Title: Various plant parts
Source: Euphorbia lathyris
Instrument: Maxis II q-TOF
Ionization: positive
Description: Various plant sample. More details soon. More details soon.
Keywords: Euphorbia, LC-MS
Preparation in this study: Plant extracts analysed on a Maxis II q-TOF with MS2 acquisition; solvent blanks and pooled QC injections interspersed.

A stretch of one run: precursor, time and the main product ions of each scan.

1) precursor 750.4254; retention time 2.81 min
95.044,0.07;95.084,0.06;109.097,0.13;119.083,0.05;125.097,0.13;137.095,0.10;153.089,0.06;155.107,0.30;191.101,0.07;227.124,0.11;229.143,1.00;230.145,0.06;239.121,0.05;241.138,0.17;255.176,0.06;257.146,0.09;269.156,0.08;273.186,0.07;347.225,0.09;383.141,0.05;383.243,0.20;399.243,0.11;423.272,0.11;461.281,0.07;501.318,0.06;503.330,0.09;519.331,0.07;521.340,0.06

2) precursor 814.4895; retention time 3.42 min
258.185,0.06;260.200,0.10;288.236,0.04;297.183,0.23;298.210,0.08;299.201,0.10;315.194,0.16;316.224,0.44;317.221,0.09;334.237,1.00;335.245,0.11

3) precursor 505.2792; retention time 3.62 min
81.068,0.06;107.049,0.20;107.081,0.05;121.102,0.07;149.099,0.05;161.133,0.06;169.097,0.08;185.131,0.06;189.125,0.06;203.105,0.06;241.195,0.06;251.175,0.11;265.192,0.11;269.191,0.44;270.192,0.05;279.171,0.09;297.187,0.41;298.184,0.05;299.200,0.06;315.189,0.09;329.212,0.34;357.204,1.00;358.209,0.13;437.341,0.05;451.313,0.07;471.349,0.13;487.339,0.05;505.275,0.05

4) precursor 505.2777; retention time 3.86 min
88.075,0.08;107.048,0.14;119.084,0.04;173.134,0.04;189.124,0.05;211.146,0.06;217.120,0.05;251.179,0.10;265.191,0.06;269.188,0.30;270.193,0.04;279.172,0.08;297.183,0.38;315.196,0.10;329.207,0.26;357.205,1.00;358.203,0.16

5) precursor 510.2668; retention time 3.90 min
107.083,0.06;133.099,0.06;135.082,0.08;145.098,0.09;159.117,0.08;173.093,0.05;183.114,0.05;199.115,0.05;209.135,0.06;223.108,0.08;225.168,0.05;237.125,0.11;251.177,0.21;269.189,0.12;279.174,1.00;280.179,0.07;295.167,0.08;297.184,0.51;298.187,0.06;313.176,0.10;314.184,0.05;339.192,0.27;346.217,0.05;399.215,0.48;400.217,0.09;433.218,0.28;459.235,0.42;460.241,0.09

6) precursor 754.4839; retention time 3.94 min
253.196,0.05;271.204,0.06;281.188,0.06;299.198,0.23;300.202,0.04;301.213,0.29;319.224,1.00;320.229,0.15;335.219,0.14;336.252,0.30;401.230,0.07

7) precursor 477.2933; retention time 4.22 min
81.072,0.16;97.028,0.21;102.099,0.13;119.087,0.14;169.099,0.21;173.132,0.16;185.091,0.13;189.123,0.13;191.110,0.31;193.126,0.13;201.126,0.21;209.126,0.30;211.140,0.14;213.124,0.31;217.160,0.13;226.166,0.14;229.118,0.21;241.156,0.19;251.178,0.40;255.174,0.17;269.194,0.23;279.176,0.32;297.181,1.00;299.193,0.19;315.194,0.50;417.217,0.13;423.324,0.25;443.348,0.16

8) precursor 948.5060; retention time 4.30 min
105.034,0.19;121.105,0.06;161.096,0.06;173.132,0.06;183.116,0.08;185.097,0.06;189.122,0.05;199.147,0.08;203.107,0.06;225.127,0.16;225.164,0.06;241.157,0.09;243.136,0.13;268.187,0.07;269.193,0.06;271.207,0.16;279.172,0.17;281.189,0.34;297.184,0.19;299.199,1.00;300.196,0.09;359.221,0.28;419.240,0.32;420.252,0.05;479.237,0.11;495.232,0.94;496.231,0.11;513.252,0.06

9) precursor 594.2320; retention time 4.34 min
137.059,0.38;161.059,0.49;177.053,0.12;193.081,0.04;199.076,0.13;229.117,0.04;261.148,0.04;263.110,0.05;291.099,0.62;292.106,0.11;293.140,0.05;323.125,1.00;324.129,0.13;329.168,0.06;351.115,0.07;383.148,0.11;461.248,0.12;462.250,0.05;517.183,0.05

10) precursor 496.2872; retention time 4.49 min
133.103,0.06;135.118,0.05;147.078,0.08;159.080,0.05;159.115,0.06;161.096,0.07;171.113,0.10;173.096,0.06;173.133,0.07;175.072,0.06;213.123,0.05;267.173,0.06;269.191,0.12;277.159,0.07;279.175,0.11;286.191,0.08;295.168,0.15;296.172,0.08;297.185,0.26;298.189,0.05;299.205,0.06;313.178,0.18;314.180,0.08;315.184,0.07;331.189,0.29;385.237,0.08;419.240,1.00;420.245,0.16

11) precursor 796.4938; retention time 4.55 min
95.084,0.08;107.087,0.05;121.065,0.05;121.100,0.06;123.115,0.42;159.115,0.05;197.131,0.06;211.145,0.05;215.148,0.06;225.124,0.07;241.159,0.18;243.131,0.09;243.173,0.25;253.194,0.10;255.210,0.05;271.201,0.13;281.189,0.30;283.202,0.35;298.276,0.06;299.201,0.87;300.201,0.07;301.213,0.51;359.221,0.24;361.239,1.00;361.275,0.06;362.237,0.10;419.241,0.20;420.244,0.07

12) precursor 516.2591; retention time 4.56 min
185.095,0.04;235.106,0.05;241.148,0.05;267.173,0.09;277.154,0.04;281.187,0.05;295.169,0.25;296.172,0.04;299.197,0.10;313.179,1.00;314.180,0.10;316.195,0.04

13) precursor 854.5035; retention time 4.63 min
225.127,0.06;241.157,0.14;243.138,0.09;253.194,0.06;271.206,0.16;281.189,0.23;299.199,1.00;300.203,0.12;359.220,0.24;360.225,0.04;419.241,0.31;420.241,0.05

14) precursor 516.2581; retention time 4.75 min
253.121,0.06;267.173,0.12;277.157,0.04;281.190,0.04;285.180,0.05;295.169,0.26;299.198,0.04;313.179,1.00;314.183,0.11

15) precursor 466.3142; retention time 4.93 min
121.102,0.04;123.117,0.04;145.102,0.08;157.099,0.08;159.116,0.06;163.111,0.05;169.101,0.04;183.112,0.12;195.118,0.08;197.131,0.05;209.128,0.07;223.148,0.05;225.162,0.27;243.172,0.06;255.211,0.13;265.194,0.59;266.197,0.13;283.205,1.00;284.212,0.12;301.216,0.28;302.225,0.05;353.243,0.06;371.261,0.12;431.275,0.07;431.305,0.04

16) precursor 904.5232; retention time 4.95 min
81.074,0.51;93.069,0.54;95.084,0.52;105.070,0.49;107.086,0.66;109.065,0.80;109.098,0.49;111.079,0.45;121.102,0.99;127.036,0.48;131.083,0.56;135.080,0.47;147.115,0.66;149.095,0.48;155.109,0.53;159.118,0.84;171.115,0.50;177.129,0.67;229.146,0.85;241.146,1.00;267.161,0.91;269.175,0.75;273.184,0.67;274.191,0.56;275.200,0.54;291.195,0.46;313.171,0.62;904.532,0.55

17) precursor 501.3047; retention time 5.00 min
105.033,0.05;145.101,0.07;157.102,0.07;169.099,0.05;183.115,0.05;195.115,0.08;209.131,0.05;223.146,0.04;225.161,0.16;226.169,0.07;243.171,0.09;255.208,0.12;265.194,0.50;266.196,0.16;283.203,1.00;284.207,0.43;285.208,0.04;301.216,0.25;302.219,0.11;387.227,0.05;388.237,0.05;405.242,0.07;406.245,0.09;465.262,0.09;466.272,0.05;483.302,0.05;501.312,0.07

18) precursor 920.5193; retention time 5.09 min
93.067,0.47;95.085,0.47;97.064,0.47;107.050,0.35;107.086,0.35;109.099,0.40;119.085,0.53;121.097,0.66;131.085,0.61;133.102,0.74;145.099,0.39;147.116,0.35;157.096,0.40;159.119,0.65;163.111,0.38;171.105,0.42;173.132,0.50;229.142,0.67;241.142,0.87;257.184,0.41;269.170,0.63;273.182,0.68;275.193,0.43;295.183,0.35;307.189,0.38;313.178,0.37;347.229,0.45;920.522,1.00

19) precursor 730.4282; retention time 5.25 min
121.100,0.13;159.079,0.07;213.126,0.06;215.105,0.07;223.151,0.05;229.121,0.09;237.129,0.07;241.122,0.09;241.154,0.05;255.139,0.08;269.188,0.61;270.191,0.04;279.175,0.11;297.184,1.00;298.186,0.12;357.207,0.11

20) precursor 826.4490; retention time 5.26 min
269.190,0.08;295.166,0.09;297.185,0.16;313.180,1.00;314.182,0.10;331.189,0.06;453.223,0.19;454.234,0.05

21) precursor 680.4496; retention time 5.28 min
121.101,0.22;149.095,0.07;159.079,0.04;177.091,0.08;213.127,0.07;215.107,0.06;229.121,0.09;237.123,0.07;241.123,0.12;241.157,0.07;255.137,0.10;269.188,0.58;270.194,0.07;279.175,0.18;289.213,0.33;297.185,1.00;298.188,0.12;307.227,0.17;357.201,0.10;374.233,0.07

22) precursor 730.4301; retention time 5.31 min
121.101,0.12;149.096,0.05;159.081,0.05;177.091,0.07;213.129,0.05;215.107,0.04;227.108,0.05;229.122,0.09;237.129,0.06;241.122,0.07;241.159,0.05;255.138,0.06;269.189,0.56;270.193,0.05;279.173,0.13;297.185,1.00;298.188,0.13;357.204,0.09;374.231,0.05

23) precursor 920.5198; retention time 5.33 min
79.053,0.39;91.056,0.38;93.069,0.83;95.084,0.65;107.083,0.51;109.062,0.49;109.100,0.69;117.070,0.53;119.086,0.43;121.104,0.57;129.072,0.39;133.103,0.56;139.110,0.41;143.087,0.48;145.101,0.74;147.116,0.51;175.110,0.39;209.124,0.46;215.147,0.41;229.142,0.67;241.142,1.00;257.188,0.42;267.156,0.38;273.185,0.38;275.195,0.45;313.178,0.68;347.218,0.39;920.525,0.89

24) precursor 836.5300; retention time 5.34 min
271.243,0.05;289.253,0.08;295.170,0.08;313.180,1.00;314.181,0.11;331.191,0.08;331.262,0.04;349.271,0.04;384.311,0.13;453.226,0.17;454.227,0.04

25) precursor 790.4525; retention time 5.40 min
121.100,0.10;149.095,0.05;201.123,0.04;213.126,0.08;215.107,0.05;227.106,0.06;229.124,0.11;241.121,0.12;255.135,0.08;269.188,0.65;270.190,0.05;279.172,0.12;297.182,1.00;298.184,0.13;301.163,0.12;333.245,0.05;357.200,0.15;374.235,0.09;417.222,0.05;559.362,0.05

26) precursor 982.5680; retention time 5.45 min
209.132,0.05;225.161,0.16;243.172,0.07;255.210,0.09;265.194,0.44;266.194,0.07;283.205,1.00;284.208,0.12;301.215,0.34;302.217,0.04;387.232,0.11;405.241,0.18;406.249,0.05;423.249,0.04;465.265,0.45;466.265,0.08

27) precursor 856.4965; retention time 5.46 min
105.033,0.04;145.102,0.05;209.131,0.06;225.164,0.16;255.209,0.07;265.194,0.47;266.198,0.05;269.188,0.04;283.204,1.00;284.208,0.13;297.183,0.07;301.216,0.41;302.219,0.05;343.226,0.08;387.229,0.12;405.242,0.31;406.244,0.06;423.250,0.05;439.208,0.05;441.221,0.09;465.262,0.62;466.263,0.12;500.298,0.08

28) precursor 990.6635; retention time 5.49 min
225.165,0.05;265.194,0.09;283.202,0.20;301.216,0.08;397.312,0.06;405.249,0.06;457.367,1.00;458.369,0.24;465.263,0.11;508.398,0.23

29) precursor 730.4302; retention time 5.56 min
121.101,0.12;149.096,0.06;159.081,0.06;177.092,0.06;213.127,0.05;215.105,0.04;227.108,0.04;229.123,0.10;237.128,0.07;241.122,0.10;241.159,0.05;255.138,0.07;269.190,0.57;270.194,0.06;279.173,0.13;297.186,1.00;298.188,0.12;357.207,0.10;374.233,0.04

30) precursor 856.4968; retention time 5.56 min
105.034,0.05;183.117,0.04;225.165,0.20;255.208,0.07;265.195,0.32;269.190,0.06;283.205,1.00;284.207,0.09;297.178,0.05;301.217,0.47;302.221,0.07;343.224,0.04;387.232,0.08;405.246,0.20;423.260,0.05;439.208,0.24;440.212,0.13;441.225,0.29;465.265,0.51;466.266,0.08;500.307,0.07

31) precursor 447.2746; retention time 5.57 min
107.049,0.06;121.102,0.06;185.129,0.04;191.141,0.05;225.123,0.04;253.195,0.09;271.206,0.37;272.208,0.07;281.188,0.21;282.193,0.04;299.200,1.00;300.204,0.10;387.257,0.04;395.295,0.04;411.286,0.05;413.313,0.09;429.300,0.05;430.308,0.05;431.315,0.05

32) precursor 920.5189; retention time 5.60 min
93.070,0.66;95.084,0.41;97.068,0.63;105.070,0.49;109.066,0.64;109.100,0.57;117.068,0.51;119.087,0.74;121.099,0.55;125.101,0.52;131.086,0.69;133.100,0.60;157.097,0.47;159.115,0.76;169.104,0.46;173.135,0.64;189.113,0.38;227.124,0.49;241.143,0.38;257.182,0.44;267.164,0.61;269.174,0.85;273.187,0.78;275.197,0.39;283.153,0.42;333.244,1.00;349.234,0.51;513.366,0.39

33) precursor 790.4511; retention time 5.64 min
121.101,0.09;177.091,0.04;213.126,0.05;229.123,0.08;237.126,0.04;241.121,0.14;255.138,0.05;269.189,0.51;270.193,0.07;279.173,0.11;297.184,1.00;298.187,0.11;357.204,0.15;374.231,0.06;417.229,0.05

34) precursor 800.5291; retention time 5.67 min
95.084,0.05;121.098,0.08;135.116,0.07;189.091,0.14;203.106,0.05;213.124,0.04;229.119,0.05;241.121,0.49;255.140,0.06;269.188,0.13;271.242,0.34;289.254,0.44;297.185,1.00;297.225,0.08;298.184,0.11;315.195,0.09;331.262,0.27;332.263,0.06;349.275,0.26;357.204,0.33;366.300,0.06;384.309,0.58;385.314,0.07;417.225,0.49;418.229,0.07

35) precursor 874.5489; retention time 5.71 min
119.087,0.19;133.101,0.38;173.127,0.18;173.136,0.19;199.129,0.22;199.146,0.26;217.160,0.30;229.141,0.80;267.155,0.19;269.173,0.83;275.199,0.86;291.198,0.26;309.203,0.52;331.227,0.24;333.242,0.87;349.237,1.00;383.234,0.22;423.269,0.24;503.334,0.58;505.349,0.24;527.366,0.30;543.363,0.41;545.372,0.31;567.413,0.24;583.401,0.33;607.430,0.24;625.444,0.23;641.429,0.25

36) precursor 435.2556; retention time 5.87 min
121.100,0.09;135.116,0.06;161.094,0.06;189.089,0.29;190.092,0.10;203.103,0.08;213.125,0.18;214.132,0.08;215.104,0.09;223.146,0.06;227.105,0.09;229.121,0.13;230.124,0.06;241.120,0.82;241.154,0.19;242.124,0.30;242.160,0.06;255.137,0.19;256.140,0.07;269.186,0.29;270.191,0.11;297.183,1.00;298.186,0.57;299.188,0.07;315.195,0.13;316.196,0.08;357.201,0.11;358.203,0.07

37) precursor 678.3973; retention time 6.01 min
95.084,0.04;137.135,0.13;151.149,0.05;231.102,0.05;249.110,0.06;313.177,0.19;331.190,1.00;332.196,0.11;348.217,0.23;349.209,0.06

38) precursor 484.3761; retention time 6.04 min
105.068,0.06;109.102,0.07;123.114,0.05;133.099,0.07;149.136,0.06;161.131,0.10;171.113,0.06;175.148,0.08;187.150,0.34;189.163,0.09;201.163,0.99;202.166,0.06;207.174,0.13;209.155,0.13;213.158,0.05;215.176,0.07;233.185,0.11;269.227,0.11;271.239,0.13;329.249,0.10;331.257,0.05;389.316,0.16;407.327,0.18;408.338,0.06;449.293,0.07;466.363,0.09;467.316,0.16;484.380,1.00

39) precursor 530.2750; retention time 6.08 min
105.033,0.14;269.190,0.07;279.174,0.07;297.185,0.16;331.190,0.16;419.222,0.05;453.229,1.00;454.231,0.13

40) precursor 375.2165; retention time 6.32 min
159.078,0.20;171.111,0.25;173.134,0.26;177.088,0.19;183.111,0.19;185.083,0.34;187.149,0.23;191.105,0.32;199.111,0.26;201.128,0.27;203.107,0.32;209.132,0.24;213.129,0.20;229.126,0.25;237.126,0.20;243.133,0.32;243.167,0.31;253.194,0.24;269.189,0.41;270.193,0.29;271.206,0.43;279.173,0.20;281.189,0.27;297.182,0.56;298.184,0.19;299.198,1.00;315.192,0.34;375.218,0.57

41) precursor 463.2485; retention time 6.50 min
105.034,1.00;106.036,0.04;159.117,0.05;171.116,0.05;173.095,0.04;173.131,0.05;183.115,0.05;187.111,0.13;197.132,0.13;199.110,0.06;211.110,0.08;211.148,0.08;213.126,0.08;225.126,0.41;225.162,0.06;226.131,0.09;239.142,0.10;253.195,0.53;254.197,0.13;263.178,0.07;271.206,0.04;281.190,0.96;282.194,0.27;299.198,0.15;300.202,0.06;375.232,0.16;403.226,0.10;463.245,0.06

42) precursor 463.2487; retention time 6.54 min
105.034,1.00;106.037,0.05;173.131,0.05;187.111,0.13;197.132,0.10;211.110,0.05;211.147,0.05;213.125,0.06;225.127,0.27;225.162,0.04;226.130,0.05;239.144,0.06;253.195,0.36;254.198,0.10;263.177,0.05;281.190,0.69;282.193,0.19;299.200,0.11;375.231,0.10;403.228,0.07

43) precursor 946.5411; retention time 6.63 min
109.100,0.05;125.058,0.07;131.049,0.12;163.147,0.04;241.158,0.06;253.194,0.06;259.166,0.06;271.204,0.13;281.189,0.10;289.215,0.24;299.200,0.43;300.201,0.08;317.210,1.00;318.211,0.15;465.260,0.26;483.229,0.04;487.247,0.04

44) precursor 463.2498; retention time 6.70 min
105.034,1.00;187.111,0.12;197.131,0.08;211.111,0.05;211.146,0.05;213.127,0.05;225.126,0.26;239.142,0.05;253.194,0.34;254.198,0.05;263.179,0.05;281.190,0.75;282.193,0.11;299.199,0.10;375.232,0.11;403.225,0.09;463.248,0.05

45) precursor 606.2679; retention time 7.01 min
95.085,0.41;105.031,0.49;107.085,0.41;121.063,0.41;123.043,0.52;123.079,0.89;131.089,0.38;135.079,0.53;143.083,0.52;145.103,0.54;147.079,0.62;159.078,0.39;161.096,0.98;169.102,0.39;171.080,0.53;173.094,0.82;175.075,0.39;185.096,0.61;195.117,0.60;197.131,0.45;215.141,0.62;219.132,0.41;243.137,0.52;281.149,0.47;311.164,0.91;327.152,0.57;327.222,0.47;345.173,1.00

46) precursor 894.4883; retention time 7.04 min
81.070,0.06;89.058,0.10;109.073,0.06;117.090,0.06;131.089,0.11;137.094,0.06;143.111,0.07;157.099,0.06;163.109,0.05;167.110,0.09;174.134,0.06;175.147,0.07;184.075,0.08;195.127,0.06;221.140,0.05;242.278,0.06;243.084,0.10;251.215,0.05;336.251,0.06;385.187,0.07;585.297,0.08;640.294,0.06;647.361,0.05;679.351,0.07;717.371,0.05;735.400,0.07;736.396,0.10;894.490,1.00

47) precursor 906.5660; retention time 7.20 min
135.114,0.04;149.094,0.15;175.076,0.05;227.103,0.06;249.164,0.06;255.138,0.06;267.174,0.20;277.157,0.13;283.169,0.06;285.181,0.09;295.168,0.54;296.170,0.07;313.178,1.00;314.183,0.16;461.267,0.16;479.279,0.06;514.315,0.08

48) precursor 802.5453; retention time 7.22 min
147.116,0.06;215.179,0.05;271.241,1.00;272.244,0.13;289.252,0.05;375.252,0.21;393.263,0.05;410.290,0.38;411.291,0.06

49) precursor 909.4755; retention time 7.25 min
335.163,0.04;395.182,0.12;517.217,1.00;518.222,0.18

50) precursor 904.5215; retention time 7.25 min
295.169,0.11;313.180,1.00;314.182,0.14;355.193,0.05;495.237,0.10;512.263,0.04

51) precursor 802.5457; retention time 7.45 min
147.116,0.05;215.178,0.05;271.241,1.00;272.244,0.12;289.250,0.07;375.251,0.23;393.263,0.06;410.289,0.41;411.291,0.06
